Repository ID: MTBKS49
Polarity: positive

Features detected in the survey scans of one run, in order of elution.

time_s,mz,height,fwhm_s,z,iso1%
956,335.262,8.9e1,11,-,-
956,650.437,8.3e1,19,-,-
956,665.397,7.5e1,6,-,-
956,631.408,7.3e1,12,-,-
956,897.447,6.7e1,5,-,-
956,229.143,5.4e1,34,-,-
956,352.324,5.3e1,5,-,-
957,633.421,1.6e2,4,-,-
957,585.438,1.5e2,14,1,44
957,383.263,1.1e2,4,-,-
957,616.420,9.4e1,5,-,-
957,653.270,7.4e1,6,-,-
957,690.463,6.3e1,7,-,-
957,600.422,2.4e2,5,-,-
957,601.427,1.6e2,6,1,33
957,665.409,9.2e1,7,-,-
957,632.415,6.5e1,11,-,-
957,381.245,6.5e1,5,-,-
958,599.416,2.2e2,5,-,-
958,615.412,1.3e2,7,-,-
958,435.291,1.2e2,5,1,25
958,671.276,1.2e2,9,1,48
958,649.415,1.1e2,6,-,-
958,451.288,1.1e2,5,1,35
958,667.290,9.7e1,8,-,-
958,680.273,8.2e1,4,-,-
958,934.637,6.6e1,5,-,-
958,694.376,4.7e1,7,-,-
958,452.284,4.7e1,4,-,-
958,343.224,4.6e1,5,-,-
958,181.123,2.1e2,7,1,16
958,655.283,1.6e2,9,1,46
958,317.210,1.4e2,5,-,-
958,592.507,1.2e2,13,-,-
958,661.253,8.9e1,6,1,50
958,689.287,5.8e1,9,-,-
958,144.984,5.3e1,55,-,-
958,673.294,4.6e1,9,-,-
959,316.204,8.0e1,6,-,-
959,667.280,7.9e1,6,-,-
960,677.381,1.8e2,8,1,51
960,660.436,8.0e1,4,-,-
960,709.488,7.9e1,6,-,-
960,1093.607,5.7e1,8,1,64
960,1088.648,5.1e1,7,-,-
960,681.419,4.9e1,5,-,-
960,707.364,1.1e2,3,-,-
960,953.571,1.0e2,15,1,61
960,674.441,5.2e1,13,-,-
961,586.451,6.0e1,5,-,-
961,573.490,9.8e1,23,-,-
961,745.432,6.1e1,4,-,-
961,733.496,5.9e1,3,-,-
962,911.546,4.8e1,7,-,-
962,383.366,8.8e1,15,1,39
962,313.274,7.2e1,7,-,-
962,309.277,6.9e1,5,-,-
962,690.474,5.3e1,5,-,-
962,707.463,5.0e1,7,-,-
963,827.484,1.7e2,5,1,46
963,627.467,1.4e2,5,1,44
963,806.552,1.3e2,5,1,60
963,789.524,1.1e2,6,1,51
963,785.458,8.8e1,4,-,-
963,745.440,7.1e1,6,-,-
963,786.476,4.7e1,3,-,-
963,705.417,7.5e1,3,-,-
963,678.396,6.2e1,6,-,-
963,426.396,5.9e1,4,-,-
964,617.422,8.4e1,5,-,-
964,391.285,5.2e1,23,-,-
965,181.121,1.1e2,5,-,-
965,620.270,1.0e2,13,-,-
965,709.481,8.8e1,12,1,46
965,311.261,8.8e1,6,-,-
965,607.292,8.0e1,5,-,-
965,730.509,7.5e1,8,-,-
966,571.482,8.9e1,4,-,-
966,729.452,5.3e1,4,-,-
966,731.478,1.1e2,3,-,-
966,584.410,6.3e1,6,-,-
967,581.902,6.8e1,6,2,56
968,711.382,2.1e2,6,1,42
968,710.373,9.0e1,6,-,-
968,367.334,4.7e1,2,-,-
968,731.471,1.1e2,8,-,-
968,102.075,6.4e1,17,-,-
969,431.262,8.6e1,4,-,-
969,730.492,6.6e1,4,-,-
969,559.887,5.9e1,7,2,76
969,721.434,5.1e1,4,-,-
969,336.326,2.1e2,5,-,-
969,409.384,1.7e2,15,1,33
969,653.305,1.3e2,5,-,-
969,600.425,8.2e1,7,-,-
969,351.255,6.3e1,5,-,-
969,383.255,5.4e1,7,-,-
970,551.295,7.7e1,5,-,-
970,351.251,7.1e1,7,-,-
970,557.414,6.3e1,7,2,56
970,317.213,5.9e1,4,-,-
970,571.499,1.3e2,7,-,-
970,617.415,6.7e1,4,-,-
970,407.371,4.8e1,4,-,-
971,601.431,9.3e1,9,1,39
971,551.290,7.9e1,4,-,-
971,633.418,5.0e1,5,-,-
971,618.419,4.5e1,6,-,-
971,108.908,9.3e1,62,-,-
971,537.872,7.9e1,6,2,64
971,732.475,7.7e1,17,-,-
971,535.395,5.9e1,7,2,57
972,570.513,2.2e2,7,-,-
972,106.908,1.0e2,58,-,-
972,572.489,5.0e1,4,-,-
972,471.247,5.0e1,4,-,-
972,515.858,6.6e1,5,-,-
972,585.436,6.2e1,4,-,-
973,694.377,1.5e2,4,-,-
973,102.129,8.9e1,60,-,-
973,383.361,5.4e1,3,-,-
974,367.338,1.5e2,7,1,31
974,583.433,1.4e2,6,1,40
974,513.381,7.3e1,5,2,54
974,491.377,6.6e1,8,-,-
974,515.866,6.3e1,6,2,76
974,716.575,2.1e2,3,1,42
974,583.442,1.4e2,3,-,-
974,554.516,1.1e2,3,-,-
974,493.848,5.9e1,3,-,-
975,964.720,7.5e1,4,1,57
976,969.666,7.3e1,4,1,47
976,920.703,5.2e1,5,1,47
976,703.284,1.0e2,4,-,-
976,389.137,7.7e1,11,-,-
976,707.298,7.7e1,4,1,55
976,925.659,7.2e1,6,-,-
976,1251.551,6.8e1,6,-,-
976,751.167,6.7e1,4,-,-
976,597.234,4.8e1,5,-,-
976,661.274,4.8e1,8,-,-
977,645.260,2.4e2,8,-,-
977,1235.567,1.9e2,5,1,106
977,1230.586,1.4e2,8,1,54
977,729.298,7.7e1,4,-,-
977,1280.589,7.3e1,6,-,-
977,719.290,6.4e1,5,-,-
977,749.176,5.9e1,7,-,-
977,644.280,5.1e1,6,-,-
977,660.283,4.8e1,4,-,-
977,613.261,2.1e2,5,2,39
977,612.558,1.7e2,6,-,-
977,714.305,1.7e2,5,-,-
977,1247.592,8.4e1,6,-,-
978,662.308,1.7e2,7,-,-
978,710.303,1.5e2,5,-,-
978,1261.583,1.2e2,5,1,85
978,1243.569,5.2e1,6,-,-
978,283.148,5.1e1,9,-,-
978,969.681,4.7e1,2,-,-
978,664.321,2.3e2,6,-,-
978,668.295,2.0e2,7,-,-
978,713.298,1.8e2,5,-,-
978,610.886,1.8e2,7,-,-
978,663.310,1.2e2,7,-,-
978,684.291,1.1e2,9,-,-
978,613.465,9.2e1,8,2,64
978,726.301,7.6e1,7,-,-
978,740.297,6.1e1,7,-,-
978,627.287,5.6e1,6,1,56
979,696.306,2.2e2,6,1,48
979,698.322,1.7e2,6,-,-
979,682.328,1.5e2,6,-,-
979,1245.580,1.4e2,7,1,90
979,699.302,1.4e2,6,-,-
979,728.297,1.2e2,8,-,-
979,659.285,1.1e2,8,-,-
979,693.300,8.3e1,4,-,-
979,751.180,7.2e1,6,1,41
979,730.309,6.4e1,6,-,-
979,718.300,5.7e1,4,-,-
979,745.297,5.5e1,5,-,-
979,733.280,5.4e1,7,-,-
979,1212.576,1.8e2,7,-,-
979,1227.568,9.5e1,6,1,98
979,716.330,8.1e1,6,-,-
979,744.293,7.0e1,6,-,-
979,692.311,6.7e1,7,-,-
979,1252.559,6.0e1,6,-,-
979,724.305,5.8e1,7,-,-
979,1244.574,5.1e1,4,-,-
980,683.287,2.0e2,7,-,-
980,705.282,2.0e2,5,1,50
980,678.300,1.9e2,7,-,-
980,666.329,1.9e2,7,-,-
980,1229.579,1.7e2,7,-,-
980,679.304,1.5e2,7,-,-
980,741.292,1.2e2,7,1,71
980,881.629,9.5e1,7,-,-
980,721.281,7.6e1,6,-,-
